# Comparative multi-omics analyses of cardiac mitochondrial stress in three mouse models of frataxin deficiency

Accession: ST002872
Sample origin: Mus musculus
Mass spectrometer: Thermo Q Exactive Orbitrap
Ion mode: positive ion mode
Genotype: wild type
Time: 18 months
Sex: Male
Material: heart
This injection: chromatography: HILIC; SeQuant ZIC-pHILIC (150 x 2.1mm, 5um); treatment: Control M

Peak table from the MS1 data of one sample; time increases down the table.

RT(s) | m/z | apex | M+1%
406 | 255.091 | 1.2e5 | -
406 | 185.092 | 8.2e4 | -
406 | 391.094 | 7.8e4 | -
406 | 164.092 | 6.6e4 | -
406 | 203.223 | 6.4e4 | -
406 | 330.037 | 6.3e4 | -
406 | 134.129 | 6.2e4 | -
406 | 312.192 | 4.9e4 | -
406 | 131.049 | 4.6e4 | -
406 | 154.061 | 4.3e4 | -
406 | 220.118 | 4.3e4 | -
406 | 833.240 | 4.0e4 | -
406 | 316.223 | 3.8e4 | -
406 | 457.302 | 3.6e4 | -
406 | 332.164 | 3.5e4 | -
406 | 169.061 | 3.5e4 | -
406 | 134.071 | 3.5e4 | -
406 | 259.190 | 3.4e4 | -
406 | 146.980 | 3.3e4 | -
406 | 761.219 | 3.2e4 | -
406 | 136.049 | 3.1e4 | -
406 | 199.108 | 3.0e4 | -
406 | 147.092 | 2.9e4 | -
406 | 232.154 | 2.8e4 | -
406 | 172.133 | 2.6e4 | -
408 | 210.050 | 2.9e5 | -
408 | 116.107 | 2.5e5 | -
408 | 286.086 | 1.2e5 | -
408 | 190.086 | 9.4e4 | -
408 | 207.081 | 8.6e4 | -
408 | 103.054 | 8.5e4 | -
408 | 410.139 | 7.8e4 | -
408 | 192.102 | 7.7e4 | -
408 | 369.112 | 6.5e4 | -
408 | 171.138 | 6.5e4 | -
408 | 193.155 | 5.1e4 | -
408 | 352.062 | 4.2e4 | -
408 | 198.011 | 4.2e4 | -
408 | 208.116 | 4.0e4 | -
408 | 181.020 | 3.9e4 | -
408 | 227.139 | 3.6e4 | -
408 | 187.108 | 3.5e4 | -
408 | 207.124 | 3.4e4 | -
408 | 165.066 | 3.4e4 | -
408 | 416.143 | 3.4e4 | -
408 | 309.227 | 3.1e4 | -
409 | 149.060 | 1.2e5 | -
409 | 206.028 | 1.1e5 | -
409 | 98.058 | 5.3e4 | -
409 | 115.050 | 5.2e4 | -
409 | 240.066 | 5.2e4 | -
409 | 181.097 | 3.8e4 | -
409 | 473.097 | 3.4e4 | -
409 | 107.070 | 3.4e4 | -
409 | 145.134 | 3.2e4 | -
410 | 304.223 | 2.8e5 | 17
410 | 118.123 | 2.7e5 | -
410 | 289.103 | 2.0e5 | 18
410 | 264.054 | 1.8e5 | -
410 | 286.036 | 1.3e5 | -
410 | 305.081 | 1.3e5 | -
410 | 311.085 | 1.0e5 | -
410 | 224.088 | 7.9e4 | -
410 | 242.053 | 6.8e4 | -
410 | 254.996 | 5.4e4 | -
410 | 194.085 | 5.2e4 | -
410 | 196.035 | 4.3e4 | -
410 | 123.092 | 3.9e4 | -
412 | 178.123 | 3.1e5 | 13
412 | 85.028 | 3.1e5 | -
412 | 207.113 | 2.8e5 | -
412 | 327.063 | 1.4e5 | -
412 | 112.039 | 7.6e4 | -
412 | 239.019 | 7.5e4 | -
412 | 213.098 | 6.9e4 | -
412 | 166.098 | 5.4e4 | -
412 | 180.066 | 4.8e4 | -
412 | 428.048 | 4.7e4 | -
412 | 119.060 | 4.6e4 | -
412 | 176.107 | 4.3e4 | -
413 | 128.953 | 1.1e5 | -
413 | 204.198 | 8.7e4 | -
413 | 368.039 | 7.4e4 | -
413 | 248.077 | 5.1e4 | -
414 | 279.191 | 2.7e5 | -
414 | 204.175 | 7.2e4 | -
414 | 198.169 | 6.9e4 | -
415 | 389.345 | 1.1e5 | -
415 | 162.112 | 8.8e4 | -
415 | 204.203 | 8.6e4 | -
415 | 143.118 | 6.9e4 | -
418 | 167.031 | 3.1e5 | -
418 | 308.108 | 1.4e5 | -
418 | 286.113 | 1.3e5 | -
418 | 444.270 | 1.1e5 | -
418 | 368.117 | 5.1e4 | -
419 | 429.221 | 2.7e5 | -
419 | 632.336 | 2.5e5 | 15
419 | 242.079 | 2.4e5 | -
419 | 102.091 | 2.0e5 | -
419 | 100.112 | 1.7e5 | -
419 | 208.057 | 1.2e5 | -
419 | 122.547 | 1.0e5 | -
419 | 293.128 | 5.2e4 | -
420 | 255.119 | 3.4e5 | -
420 | 327.140 | 2.9e5 | -
420 | 302.091 | 1.6e5 | -
420 | 342.170 | 1.5e5 | -
420 | 418.223 | 1.4e5 | -
420 | 204.834 | 1.2e5 | -
420 | 610.355 | 9.9e4 | -
420 | 835.451 | 9.8e4 | -
420 | 138.091 | 2.9e4 | -
422 | 293.079 | 3.4e5 | -
422 | 271.097 | 3.1e5 | -
422 | 184.064 | 2.6e5 | -
422 | 176.066 | 1.7e5 | -
422 | 334.055 | 1.0e5 | -
422 | 133.099 | 4.8e4 | -
422 | 394.063 | 3.8e4 | -
423 | 146.053 | 7.8e4 | -
424 | 318.078 | 4.7e4 | -
425 | 277.101 | 2.6e5 | -
425 | 204.147 | 2.4e5 | -
425 | 118.081 | 1.7e5 | -
425 | 100.112 | 1.7e5 | -
425 | 155.081 | 9.3e4 | -
425 | 384.094 | 4.6e4 | -
425 | 75.055 | 2.9e4 | -
427 | 520.132 | 3.4e4 | -
429 | 118.082 | 3.3e5 | -
429 | 118.092 | 2.4e5 | -
429 | 197.136 | 6.8e4 | -
430 | 136.022 | 8.1e4 | -
430 | 213.160 | 7.8e4 | -
430 | 376.047 | 7.4e4 | -
431 | 303.191 | 9.7e4 | -
431 | 619.159 | 6.2e4 | -
431 | 483.179 | 4.1e4 | -
431 | 147.113 | 3.8e4 | -
433 | 84.064 | 2.9e5 | -
433 | 156.042 | 2.6e5 | -
433 | 235.165 | 2.0e5 | -
433 | 152.107 | 1.4e5 | -
433 | 346.234 | 1.3e5 | -
433 | 137.040 | 1.2e5 | -
433 | 216.143 | 9.7e4 | -
433 | 139.123 | 9.5e4 | -
433 | 114.055 | 8.2e4 | -
433 | 532.163 | 6.9e4 | -
433 | 191.150 | 6.9e4 | -
433 | 760.221 | 6.2e4 | -
433 | 119.035 | 5.0e4 | -
433 | 137.059 | 4.5e4 | -
433 | 351.078 | 4.1e4 | -
433 | 137.037 | 3.4e4 | -
434 | 178.072 | 3.1e5 | -
434 | 138.043 | 2.9e5 | -
434 | 119.083 | 2.2e5 | -
434 | 136.076 | 1.8e5 | -
434 | 449.059 | 1.4e5 | -
434 | 427.077 | 8.9e4 | -
434 | 257.081 | 8.8e4 | -
434 | 348.070 | 6.5e4 | -
434 | 149.023 | 6.3e4 | -
434 | 314.146 | 6.2e4 | -
434 | 241.227 | 5.8e4 | -
434 | 160.062 | 5.0e4 | -
434 | 221.092 | 4.8e4 | -
435 | 408.149 | 2.7e5 | -
435 | 202.108 | 2.5e5 | -
435 | 392.105 | 2.0e5 | 19
435 | 181.064 | 1.9e5 | -
435 | 635.137 | 1.4e5 | -
435 | 283.114 | 1.3e5 | -
435 | 118.093 | 9.4e4 | -
435 | 159.027 | 8.6e4 | -
435 | 433.082 | 7.6e4 | -
435 | 390.162 | 7.1e4 | -
435 | 499.158 | 6.9e4 | -
435 | 209.092 | 6.6e4 | -
435 | 324.091 | 6.2e4 | -
435 | 794.225 | 6.0e4 | -
435 | 164.082 | 5.9e4 | -
435 | 510.182 | 5.9e4 | -
435 | 181.095 | 5.8e4 | -
435 | 169.097 | 5.3e4 | -
435 | 177.137 | 5.3e4 | -
435 | 581.133 | 5.1e4 | -
435 | 302.109 | 4.8e4 | -
435 | 298.057 | 4.8e4 | -
435 | 172.170 | 4.3e4 | -
435 | 154.072 | 4.0e4 | -
435 | 340.118 | 3.5e4 | -
436 | 124.087 | 3.3e5 | -
436 | 332.164 | 2.5e5 | -
436 | 526.146 | 2.1e5 | -
436 | 313.052 | 1.6e5 | -
436 | 264.082 | 1.5e5 | -
436 | 367.056 | 1.2e5 | -
436 | 184.097 | 1.2e5 | -
436 | 340.068 | 1.2e5 | -
436 | 207.081 | 1.2e5 | -
436 | 365.228 | 1.2e5 | -
436 | 333.109 | 1.1e5 | -
436 | 102.034 | 8.6e4 | -
436 | 575.125 | 8.3e4 | -
436 | 477.176 | 7.9e4 | -
436 | 159.157 | 7.6e4 | -
436 | 510.166 | 6.8e4 | -
436 | 164.071 | 6.5e4 | -
436 | 243.134 | 5.5e4 | -
436 | 389.159 | 4.0e4 | -
436 | 612.181 | 3.2e4 | -
438 | 270.085 | 9.7e4 | -
438 | 269.107 | 4.8e4 | -
438 | 293.116 | 4.1e4 | -
438 | 354.078 | 3.9e4 | -
439 | 203.103 | 4.1e4 | -
440 | 271.134 | 6.1e4 | -
440 | 685.203 | 5.3e4 | -
440 | 411.057 | 4.7e4 | -
440 | 420.332 | 4.6e4 | -
440 | 202.144 | 3.5e4 | -
440 | 178.035 | 3.2e4 | -
441 | 249.147 | 3.0e5 | -
441 | 189.076 | 8.0e4 | -
441 | 346.117 | 5.5e4 | -
441 | 132.106 | 5.3e4 | -
441 | 204.995 | 4.9e4 | -
441 | 150.091 | 4.8e4 | -
441 | 536.166 | 4.7e4 | -
441 | 333.167 | 4.6e4 | -
441 | 161.092 | 3.8e4 | -
441 | 288.228 | 3.8e4 | -
441 | 211.058 | 3.6e4 | -
441 | 179.082 | 3.2e4 | -
443 | 155.054 | 8.9e4 | -
443 | 132.107 | 7.9e4 | -
443 | 190.050 | 4.9e4 | -
443 | 181.015 | 4.4e4 | -
443 | 340.997 | 4.2e4 | -
443 | 131.090 | 4.1e4 | -
443 | 136.039 | 3.9e4 | -
443 | 218.154 | 3.8e4 | -
443 | 94.045 | 3.7e4 | -
443 | 134.106 | 3.5e4 | -
443 | 128.045 | 3.1e4 | -
444 | 334.055 | 6.7e4 | -
444 | 132.097 | 6.5e4 | -
444 | 211.097 | 4.9e4 | -
444 | 410.041 | 3.3e4 | -
445 | 255.118 | 1.7e5 | -
445 | 248.170 | 1.3e5 | -
445 | 277.101 | 1.1e5 | -
445 | 394.063 | 3.5e4 | -
445 | 248.114 | 3.2e4 | -
445 | 105.074 | 3.1e4 | -
447 | 212.128 | 1.6e5 | -
447 | 430.157 | 9.1e4 | -
447 | 108.081 | 5.5e4 | -
447 | 172.112 | 3.0e4 | -
447 | 179.103 | 2.7e4 | -
448 | 318.078 | 4.2e4 | -
448 | 96.064 | 3.5e4 | -
448 | 222.065 | 3.0e4 | -
448 | 114.070 | 2.8e4 | -
448 | 221.021 | 2.6e4 | -
449 | 122.547 | 8.7e4 | -
449 | 186.995 | 4.6e4 | -
449 | 198.011 | 3.7e4 | -
449 | 180.066 | 3.6e4 | -
449 | 123.079 | 3.5e4 | -
449 | 224.128 | 2.8e4 | -
449 | 191.164 | 2.7e4 | -
450 | 128.954 | 1.3e5 | -
450 | 162.076 | 6.6e4 | -
450 | 148.061 | 3.0e4 | -
450 | 241.060 | 2.9e4 | -
450 | 212.986 | 2.9e4 | -
450 | 208.025 | 2.8e4 | -
450 | 208.082 | 2.7e4 | -
452 | 379.994 | 8.4e4 | -
452 | 197.009 | 5.0e4 | -
452 | 338.967 | 4.2e4 | -
452 | 220.971 | 4.0e4 | -
452 | 224.979 | 3.7e4 | -
452 | 196.004 | 3.6e4 | -
452 | 140.070 | 3.3e4 | -
452 | 181.022 | 3.0e4 | -
452 | 265.956 | 2.8e4 | -
453 | 339.018 | 1.7e5 | 12
453 | 247.004 | 1.7e5 | -
453 | 171.077 | 1.3e5 | -
453 | 297.007 | 9.5e4 | -
453 | 364.017 | 7.7e4 | -
453 | 304.008 | 6.9e4 | -
453 | 254.996 | 5.8e4 | -
453 | 322.006 | 5.7e4 | -
453 | 211.996 | 4.5e4 | -
453 | 266.006 | 4.2e4 | -
453 | 223.042 | 3.6e4 | -
453 | 404.994 | 3.4e4 | -
453 | 162.066 | 2.9e4 | -
453 | 302.974 | 2.9e4 | -
454 | 104.992 | 1.7e5 | -
454 | 151.087 | 9.2e4 | -
454 | 297.991 | 7.4e4 | -
454 | 174.113 | 7.2e4 | -
454 | 179.995 | 7.0e4 | -
454 | 294.228 | 6.6e4 | -
454 | 146.980 | 4.4e4 | -
454 | 337.984 | 4.1e4 | -
454 | 344.985 | 3.8e4 | -
454 | 245.186 | 3.3e4 | -
454 | 182.093 | 2.7e4 | -
456 | 262.982 | 2.2e5 | -
456 | 239.019 | 1.4e5 | -
456 | 288.032 | 6.8e4 | -
456 | 166.098 | 4.9e4 | -
456 | 462.191 | 4.4e4 | -
456 | 200.034 | 4.1e4 | -
456 | 420.971 | 3.9e4 | -
456 | 193.002 | 3.2e4 | -
456 | 189.123 | 3.2e4 | -
456 | 761.220 | 2.8e4 | -
456 | 259.190 | 2.7e4 | -
456 | 255.981 | 2.6e4 | -
456 | 147.092 | 2.6e4 | -
457 | 181.020 | 5.4e4 | -
457 | 178.086 | 4.3e4 | -
457 | 307.063 | 3.1e4 | -
457 | 325.019 | 3.0e4 | -
457 | 237.979 | 2.5e4 | -
459 | 307.008 | 6.6e4 | -
459 | 197.961 | 2.8e4 | -
459 | 83.063 | 2.7e4 | -
459 | 130.061 | 2.5e4 | -
461 | 164.107 | 4.8e4 | -
461 | 291.030 | 4.6e4 | -
461 | 367.016 | 4.1e4 | -
461 | 185.059 | 3.6e4 | -
461 | 290.135 | 3.1e4 | -
461 | 222.066 | 3.0e4 | -
461 | 133.076 | 2.9e4 | -
461 | 175.108 | 2.5e4 | -
462 | 162.113 | 2.4e5 | -
462 | 196.108 | 2.3e5 | -
462 | 266.031 | 1.4e5 | -
462 | 250.054 | 1.0e5 | -
462 | 123.092 | 5.9e4 | -
462 | 326.040 | 4.3e4 | -
462 | 288.093 | 3.9e4 | -
462 | 147.077 | 3.5e4 | -
462 | 244.049 | 3.2e4 | -
462 | 284.029 | 3.1e4 | -
462 | 382.994 | 2.8e4 | -
462 | 197.092 | 2.5e4 | -
463 | 160.037 | 8.7e4 | -
463 | 149.019 | 5.2e4 | -
463 | 158.118 | 4.7e4 | -
463 | 180.102 | 4.3e4 | -
463 | 424.064 | 3.5e4 | -
463 | 192.102 | 3.5e4 | -
463 | 247.067 | 3.4e4 | -
463 | 237.169 | 3.1e4 | -
463 | 172.112 | 2.9e4 | -
463 | 140.070 | 2.9e4 | -
463 | 114.070 | 2.6e4 | -
463 | 97.991 | 2.6e4 | -
465 | 194.103 | 2.7e5 | -
465 | 176.092 | 1.3e5 | -
465 | 342.061 | 1.2e5 | -
465 | 383.087 | 7.9e4 | -
465 | 365.128 | 4.8e4 | -
465 | 252.108 | 4.2e4 | -
465 | 342.017 | 3.9e4 | -
465 | 284.071 | 3.8e4 | -
465 | 83.058 | 3.0e4 | -
465 | 325.097 | 3.0e4 | -
465 | 245.150 | 2.6e4 | -
466 | 487.179 | 3.2e5 | 20
466 | 146.060 | 2.0e5 | -
466 | 144.081 | 1.3e5 | -
466 | 249.061 | 8.4e4 | -
466 | 304.070 | 8.0e4 | -
466 | 326.083 | 7.8e4 | -
466 | 170.060 | 5.2e4 | -
466 | 392.095 | 5.2e4 | -
466 | 325.047 | 4.2e4 | -
466 | 366.074 | 4.0e4 | -
466 | 328.114 | 3.3e4 | -
466 | 160.076 | 3.3e4 | -
466 | 140.046 | 3.2e4 | -
466 | 344.092 | 3.2e4 | -
466 | 611.185 | 2.8e4 | -
466 | 386.062 | 2.7e4 | -
467 | 303.065 | 1.1e5 | -
467 | 204.133 | 8.1e4 | -
467 | 158.081 | 7.1e4 | -
